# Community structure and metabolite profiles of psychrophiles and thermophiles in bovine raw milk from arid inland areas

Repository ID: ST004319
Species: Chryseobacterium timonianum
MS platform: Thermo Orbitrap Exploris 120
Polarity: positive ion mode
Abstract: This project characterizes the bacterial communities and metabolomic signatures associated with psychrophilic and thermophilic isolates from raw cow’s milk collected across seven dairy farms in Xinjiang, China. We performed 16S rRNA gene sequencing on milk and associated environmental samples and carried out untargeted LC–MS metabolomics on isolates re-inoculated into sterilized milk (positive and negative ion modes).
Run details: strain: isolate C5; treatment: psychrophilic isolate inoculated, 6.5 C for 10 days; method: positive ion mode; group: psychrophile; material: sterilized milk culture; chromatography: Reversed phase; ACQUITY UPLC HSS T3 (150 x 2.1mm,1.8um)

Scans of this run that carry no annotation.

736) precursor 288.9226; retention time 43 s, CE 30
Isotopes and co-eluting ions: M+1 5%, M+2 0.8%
mz,intensity
90.9769,100
220.9351,7
237.9091,5

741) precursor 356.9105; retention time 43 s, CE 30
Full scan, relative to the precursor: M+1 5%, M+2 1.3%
mz,intensity
90.9769,100
220.9353,61

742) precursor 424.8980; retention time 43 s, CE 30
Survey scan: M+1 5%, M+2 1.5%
mz,intensity
77.0663,2
90.9769,100
143.0318,2
156.9211,3
162.1183,3
220.9351,95
221.9378,3
288.9233,12

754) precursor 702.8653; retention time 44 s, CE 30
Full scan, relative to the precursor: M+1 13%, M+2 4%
mz,intensity
90.9770,16
158.9647,29
226.9522,100
371.7852,3
541.1581,3

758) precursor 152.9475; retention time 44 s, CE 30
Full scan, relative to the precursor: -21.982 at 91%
mz,intensity
52.9905,23
84.0113,29
111.9689,100
129.0204,55
129.9803,34
130.0171,59

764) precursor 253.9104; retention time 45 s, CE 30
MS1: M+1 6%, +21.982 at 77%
mz,intensity
54.0690,9
64.1329,9
77.9668,9
90.9770,100
157.5892,9

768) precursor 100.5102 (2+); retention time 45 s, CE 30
mz,intensity
54.4637,3
56.9650,23
58.5048,17
59.0605,15
61.0075,7
65.7065,3
67.5102,18
70.0128,38
73.0647,3
76.5155,6
79.0181,100
88.0045,10
88.0233,27
89.0022,6
90.5264,11
98.0079,4
102.0913,5

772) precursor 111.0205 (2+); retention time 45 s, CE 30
mz,intensity
77.9990,35
78.5004,3
78.9991,7
79.4978,4
87.0043,100
87.5055,9
88.0045,90
88.5031,14
89.0021,21
89.5070,8
90.5070,5
96.0097,3
97.0098,25
98.0076,6
98.5123,11
99.5125,28
100.5101,9
113.9640,22
115.9644,10
131.9747,12
133.9751,7
138.9805,5

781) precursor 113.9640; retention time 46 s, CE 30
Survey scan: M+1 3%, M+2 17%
mz,intensity
42.0341,2
44.0497,4
72.9374,100
90.0010,15
90.9480,91
91.0007,5
99.0063,4
108.9586,22
113.9640,60

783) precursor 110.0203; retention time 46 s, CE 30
mz,intensity
42.0340,23
77.9990,38
78.9991,3
86.0067,3
87.0042,100
88.0044,30
96.0096,4
97.0098,8

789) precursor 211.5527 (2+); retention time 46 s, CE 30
mz,intensity
73.0286,77
85.0287,61
97.0287,24
98.9756,46
110.0126,21
116.9856,15
119.0181,15
125.0181,15
127.0391,15
131.0178,23
140.0239,16
143.0183,15
146.0235,35
152.0233,31
158.9970,100
161.0285,32
170.0327,15
170.9969,33
177.0075,27
200.0447,17
201.0079,24
219.0180,18

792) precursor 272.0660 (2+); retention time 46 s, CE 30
mz,intensity
59.1858,20
73.0287,38
75.5490,17
76.9170,18
85.0287,53
127.0396,27
141.1033,18
146.0245,22
155.0286,26
158.9973,32
161.0291,43
170.0348,25
170.9978,25
182.0346,89
191.0397,100
191.5412,21
200.0450,27
201.0071,28
219.0185,24
243.0185,25
261.0284,46
279.0357,20

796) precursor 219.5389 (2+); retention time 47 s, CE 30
mz,intensity
57.0337,7
61.0286,14
69.0337,22
73.0286,27
81.0337,9
85.0286,76
87.0443,7
97.0287,23
99.0444,6
109.0288,8
127.0394,19
132.9585,6
145.0500,10
167.9747,6
174.9694,100
176.9698,44
186.9692,13
188.9693,7
198.9694,8
216.9791,7
234.9906,16
236.9915,10

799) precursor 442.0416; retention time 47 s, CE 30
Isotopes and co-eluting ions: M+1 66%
mz,intensity
85.0289,14
173.9615,14
174.9694,28
182.0339,10
185.9625,8
186.9694,18
191.0403,14
198.9690,23
210.9686,5
211.9784,5
215.9720,25
216.9803,22
228.9799,5
233.9821,30
234.9915,13
257.9835,15
258.9904,13
263.0596,7
272.0660,23
275.9937,36
277.0012,100
289.0024,16

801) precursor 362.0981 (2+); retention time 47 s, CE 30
mz,intensity
85.0287,81
97.0288,24
127.0394,31
145.0501,24
146.0237,18
152.0236,13
158.9971,17
161.0291,21
182.0342,95
191.0395,100
191.5414,13
200.0449,63
219.0183,41
231.0184,13
243.0184,15
261.0291,39
272.0663,36
279.0398,17
281.0720,19
321.0508,18
381.0719,31
399.0827,36

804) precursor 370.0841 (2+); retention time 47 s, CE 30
mz,intensity
81.0339,6
85.0286,78
91.0393,7
97.0287,25
99.0448,6
109.0287,8
127.0394,20
145.0499,16
174.9692,16
186.9700,6
198.9695,8
216.9799,10
234.9907,15
277.0015,100
278.0046,10
279.0019,16
289.0012,9
295.0128,10
337.0243,10
397.0441,31
398.0481,5
399.0444,13

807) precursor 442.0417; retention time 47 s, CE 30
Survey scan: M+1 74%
mz,intensity
85.0288,12
127.0398,4
174.9696,30
182.0344,13
186.9693,15
191.0400,23
198.9688,20
200.0460,6
215.9724,9
216.9795,19
233.9824,12
234.9895,11
258.9899,7
261.0290,7
263.0595,7
272.0652,20
275.9931,15
277.0015,100
278.0040,8
281.0719,6
289.0025,11
321.0496,5

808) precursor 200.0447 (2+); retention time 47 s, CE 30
mz,intensity
58.9066,18
72.8164,13
73.0287,62
74.0967,31
81.6594,16
85.0288,52
96.9621,15
100.0762,25
114.9718,100
146.6734,16
154.0625,18
155.0290,20
155.9754,23
156.9829,17
158.9984,17
174.9689,18
176.9698,23
177.9571,27
203.6391,15

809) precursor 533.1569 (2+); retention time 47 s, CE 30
mz,intensity
127.0395,9
145.0503,5
161.0290,5
182.0342,41
191.0396,54
191.5421,5
200.0447,43
200.5473,5
209.0507,5
219.0178,12
261.0292,6
263.0606,15
272.0662,80
272.5674,15
281.0714,100
281.5727,17
321.0503,7
362.0986,24
362.6013,6
381.0722,16
399.0831,15
441.0929,10

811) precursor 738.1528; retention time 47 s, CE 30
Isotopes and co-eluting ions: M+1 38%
mz,intensity
173.9616,7
174.9694,4
185.9613,4
197.9615,7
199.9777,4
203.9719,8
215.9724,11
216.9801,5
233.9830,30
234.9895,4
257.9830,11
275.9935,100
277.0009,49
289.0016,5
294.0042,57
295.0082,6
306.0047,7
337.0228,11
396.0364,10
397.0437,15
438.0462,5
456.0576,25

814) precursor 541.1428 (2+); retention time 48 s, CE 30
mz,intensity
127.0393,29
145.0501,37
174.9690,3
198.9704,4
199.0256,3
216.9814,5
234.9901,12
275.0048,4
277.0014,86
278.0042,11
279.0027,7
287.9019,4
289.0022,7
295.0126,17
297.0132,7
337.0223,22
397.0443,100
398.0475,15
399.0449,28
417.0511,5
457.0668,6
766.8357,3

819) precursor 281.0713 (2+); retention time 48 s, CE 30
mz,intensity
69.0338,31
73.0288,46
85.0287,100
87.0442,15
97.0287,37
104.1075,20
127.0396,39
145.0498,16
146.0240,34
152.0234,26
155.0288,32
158.9969,93
161.0285,47
170.0342,32
170.9962,21
174.9700,34
182.0336,40
191.0394,99
200.0446,33
219.0184,88
221.0191,40
277.0024,25

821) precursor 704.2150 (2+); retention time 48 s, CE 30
mz,intensity
182.0345,7
191.0397,13
191.5415,2
200.0448,14
200.5465,2
261.0293,2
263.0608,4
272.0662,46
272.5680,9
273.0691,2
281.0714,100
281.5732,18
282.0737,3
301.5854,3
362.0391,2
362.0983,80
362.5998,21
363.0998,6
381.0728,4
399.0836,4
441.0943,9

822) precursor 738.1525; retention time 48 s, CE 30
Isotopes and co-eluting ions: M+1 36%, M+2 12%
mz,intensity
173.9618,9
174.9704,12
186.9687,7
197.9619,9
198.9687,8
203.9721,8
215.9727,13
233.9834,29
234.9894,10
255.9961,9
257.9825,11
275.9935,99
277.0004,100
278.0036,8
289.0029,11
294.0043,56
295.0082,16
337.0212,17
396.0372,9
397.0434,27
456.0573,18
457.0624,9

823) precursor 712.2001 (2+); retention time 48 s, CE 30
mz,intensity
229.7224,5
234.9910,6
247.7514,5
275.9950,10
277.0013,49
280.0532,16
294.0035,6
295.0124,17
337.0233,19
395.0446,6
396.0440,6
397.0436,100
398.0484,16
399.0453,19
456.0576,7
457.0652,23

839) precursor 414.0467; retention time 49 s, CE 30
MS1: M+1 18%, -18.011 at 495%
mz,intensity
69.9091,81
74.0583,100
115.0220,91
119.0958,92

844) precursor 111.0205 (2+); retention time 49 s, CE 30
mz,intensity
77.9989,36
78.9989,6
79.4977,3
87.0042,100
87.5056,8
88.0044,71
88.5030,9
89.0021,20
89.5071,7
90.5069,5
96.0094,4
97.0097,21
98.0075,5
98.5122,11
99.5125,25
100.0133,3
100.5102,6
113.9639,23
115.9643,8
131.9746,9
133.9750,8
138.9802,4

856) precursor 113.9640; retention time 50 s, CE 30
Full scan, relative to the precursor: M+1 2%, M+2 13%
mz,intensity
42.0340,4
43.0180,3
44.0496,13
68.0497,4
69.0701,4
70.0289,3
70.0653,3
72.9373,80
86.0602,3
86.0714,3
87.0442,3
90.0009,11
90.9479,100
91.0006,3
99.0061,4
108.9585,39
113.9640,65

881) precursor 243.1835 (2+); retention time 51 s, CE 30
mz,intensity
57.0701,3
62.0602,21
81.0701,8
85.0650,3
102.0917,100
103.0950,5
123.1172,36
124.1205,3
128.1074,4
164.6098,2
193.1390,12
193.6405,3
202.1082,6
243.1836,10
302.1972,48
303.2004,8
324.2183,2
345.2394,5
424.3074,7
425.3104,2

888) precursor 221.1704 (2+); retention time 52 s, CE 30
mz,intensity
58.0653,71
60.0811,14
60.2347,5
62.0602,31
81.0701,14
84.0811,5
85.0649,5
102.0916,100
119.0491,7
123.1171,68
124.1203,9
140.1443,9
163.0393,54
176.9707,7
178.1241,7
183.9783,5
221.1709,22
258.1703,82
258.2020,5
259.1750,13
302.1955,21
380.2823,10

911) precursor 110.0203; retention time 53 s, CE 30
mz,intensity
42.0340,20
77.9989,40
85.0068,3
86.0066,4
87.0042,100
88.0044,29
94.0120,5
97.0098,6
98.0146,3
99.0137,2
107.0199,3
110.0203,6

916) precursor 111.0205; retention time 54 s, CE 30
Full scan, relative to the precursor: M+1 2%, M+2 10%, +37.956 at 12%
mz,intensity
42.0340,26
59.0493,2
77.9990,38
78.9990,5
85.0068,2
87.0042,100
88.0044,78
89.0021,21
94.0121,5
95.0123,4
96.0097,4
97.0098,20
98.0075,5
98.0148,2
99.0136,3
100.0123,3
107.0200,3
108.0202,2
111.0205,7

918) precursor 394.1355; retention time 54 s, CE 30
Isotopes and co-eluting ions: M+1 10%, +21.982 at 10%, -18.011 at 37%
mz,intensity
59.9595,74
87.9770,80
178.0495,96
179.0347,100

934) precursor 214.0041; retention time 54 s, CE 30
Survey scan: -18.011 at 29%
mz,intensity
52.1902,64
52.4006,59
60.4377,53
65.6893,54
74.1302,69
84.7174,58
114.9716,100
145.3038,62

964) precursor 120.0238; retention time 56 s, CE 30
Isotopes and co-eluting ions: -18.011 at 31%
mz,intensity
56.0502,15
102.0132,18
120.0242,100

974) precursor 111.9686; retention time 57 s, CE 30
mz,intensity
42.0340,16
78.9990,7
79.9967,2
88.0044,100
89.0021,47
90.0008,4
95.0123,3
97.0098,28
98.0075,13
100.0125,2

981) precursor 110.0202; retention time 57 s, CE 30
mz,intensity
42.0340,21
68.9935,3
77.9989,52
85.0068,4
86.0066,4
87.0042,100
88.0044,30
94.0120,5
97.0097,5
98.0146,4
107.0199,3
110.0203,7

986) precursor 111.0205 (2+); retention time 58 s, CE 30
mz,intensity
77.9990,46
78.5005,4
78.9991,5
87.0043,100
87.5055,10
88.0044,77
88.5031,7
89.0021,20
89.5070,23
90.5071,8
94.0121,5
97.0098,15
98.5123,23
99.5125,39
100.5102,10
111.0205,8
113.9640,26
115.9644,9
131.9746,17
133.9750,7
138.9805,5
154.9906,4

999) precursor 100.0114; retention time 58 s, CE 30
mz,intensity
59.0605,100
60.0448,25
88.0046,25
97.0103,21

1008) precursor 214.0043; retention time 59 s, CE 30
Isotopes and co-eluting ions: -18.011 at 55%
mz,intensity
58.8089,96
59.8698,95
70.8805,88
73.2343,100
80.1711,97

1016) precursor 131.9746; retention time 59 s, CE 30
mz,intensity
44.0497,3
69.0702,3
72.9373,4
86.0967,100
87.1000,4
88.0046,5
90.9036,4
90.9479,5
97.0089,2
107.9509,2
113.9640,9
125.9614,6
131.9747,6

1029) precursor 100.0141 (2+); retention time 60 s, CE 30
mz,intensity
50.9232,20
56.0499,27
59.0607,100
59.6961,21
88.0044,57
97.0100,33
129.1114,22

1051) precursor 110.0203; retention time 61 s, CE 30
mz,intensity
42.0340,19
68.9935,2
77.9989,50
78.9990,2
85.0068,2
86.0066,4
87.0041,100
88.0044,26
94.0120,3
97.0097,4
98.0146,4
107.0199,3
110.0203,5

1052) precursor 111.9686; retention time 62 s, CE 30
mz,intensity
42.0340,20
70.9420,3
78.9990,6
79.9967,4
88.0044,100
89.0021,54
90.0006,4
97.0097,30
98.0074,13
100.0121,3

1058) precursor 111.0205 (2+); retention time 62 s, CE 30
mz,intensity
77.9989,39
78.5006,4
78.9990,8
87.0042,100
87.5055,10
88.0044,63
88.5031,7
89.0021,17
89.5070,9
90.5071,5
96.0096,4
97.0098,14
98.0075,3
98.5123,12
99.5125,24
100.5102,6
113.9640,26
115.9644,8
131.9746,11
133.9749,7
138.9804,4

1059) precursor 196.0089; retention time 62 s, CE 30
mz,intensity
45.0337,22
92.9666,22
144.9975,100
154.9823,25
168.9083,25
172.9929,78

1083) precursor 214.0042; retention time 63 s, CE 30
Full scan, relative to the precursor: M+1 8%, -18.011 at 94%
mz,intensity
65.0660,96
73.0437,88
128.8847,87
147.9405,85
186.0236,100

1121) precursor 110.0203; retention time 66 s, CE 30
mz,intensity
42.0340,19
77.9989,47
86.0067,3
87.0042,100
88.0044,24
97.0098,5
98.0146,3
107.0200,3
110.0203,4

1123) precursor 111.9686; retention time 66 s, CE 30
mz,intensity
42.0340,22
70.9421,6
78.9991,8
79.9968,4
88.0045,100
88.9528,2
89.0022,47
90.0009,4
97.0098,28
98.0076,14
100.0113,3

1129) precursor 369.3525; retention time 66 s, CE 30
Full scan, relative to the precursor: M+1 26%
mz,intensity
51.9758,59
78.0013,69
84.9634,53
95.0862,75
118.9872,52
147.1176,61
249.0778,53
369.3551,100

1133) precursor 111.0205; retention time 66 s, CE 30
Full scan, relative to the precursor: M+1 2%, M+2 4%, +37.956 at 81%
mz,intensity
42.0340,24
77.9990,31
78.9992,4
87.0043,100
88.0045,55
89.0021,16
96.0096,5
97.0098,18
98.0076,4

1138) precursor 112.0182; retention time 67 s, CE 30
mz,intensity
42.0340,21
70.9420,7
78.9990,8
79.9967,5
88.0044,100
88.9526,2
89.0021,60
90.0008,7
97.0098,29
98.0075,19
100.0135,4

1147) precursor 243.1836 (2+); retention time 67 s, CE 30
mz,intensity
57.0701,24
62.0603,19
72.0445,5
81.0701,10
85.0651,24
102.0916,72
113.9644,4
123.1173,33
162.0762,7
164.6099,17
173.1238,10
193.1390,100
193.6411,23
201.8657,5
202.1081,52
215.1520,6
219.8764,5
243.1832,10
302.1974,22
324.2173,14
345.2389,43
346.2425,6

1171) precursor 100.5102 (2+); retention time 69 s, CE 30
mz,intensity
55.0181,13
55.0545,20
56.0498,5
56.9650,16
57.0702,7
58.5048,6
58.9608,6
59.0605,100
60.0448,11
67.5103,15
70.0131,15
72.0448,12
79.0181,80
82.0651,5
83.0130,6
83.0495,12
88.0045,29
88.0235,28
89.0024,20
90.5263,9
97.0097,13
98.0074,11

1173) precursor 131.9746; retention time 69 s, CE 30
mz,intensity
44.0497,2
69.0701,3
72.0810,2
72.9374,3
85.0479,4
86.0967,100
87.1002,3
89.9404,5
107.9508,2
113.9638,4

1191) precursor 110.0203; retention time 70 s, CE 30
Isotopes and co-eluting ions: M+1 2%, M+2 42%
mz,intensity
42.0340,19
68.9935,2
77.9989,53
86.0067,3
87.0042,100
88.0044,23
97.0097,4
98.0146,4
107.0200,3
110.0203,6

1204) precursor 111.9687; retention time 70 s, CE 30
mz,intensity
42.0340,19
70.9421,3
78.9991,7
79.9967,2
88.0045,100
89.0022,52
90.0009,4
97.0098,30
98.0074,16
100.0132,3

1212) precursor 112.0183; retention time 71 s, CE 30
mz,intensity
42.0340,21
70.9422,5
78.9991,7
79.9969,4
88.0045,100
89.0022,60
90.0009,5
97.0098,31
98.0075,19
100.0123,3

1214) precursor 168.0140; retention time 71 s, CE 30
mz,intensity
71.9500,5
84.9601,21
101.9418,6
119.8837,5
121.8641,5
130.9821,33
144.9980,100

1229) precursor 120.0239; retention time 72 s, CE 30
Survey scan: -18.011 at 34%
mz,intensity
43.0179,21
44.9613,19
80.9946,18
120.0239,100
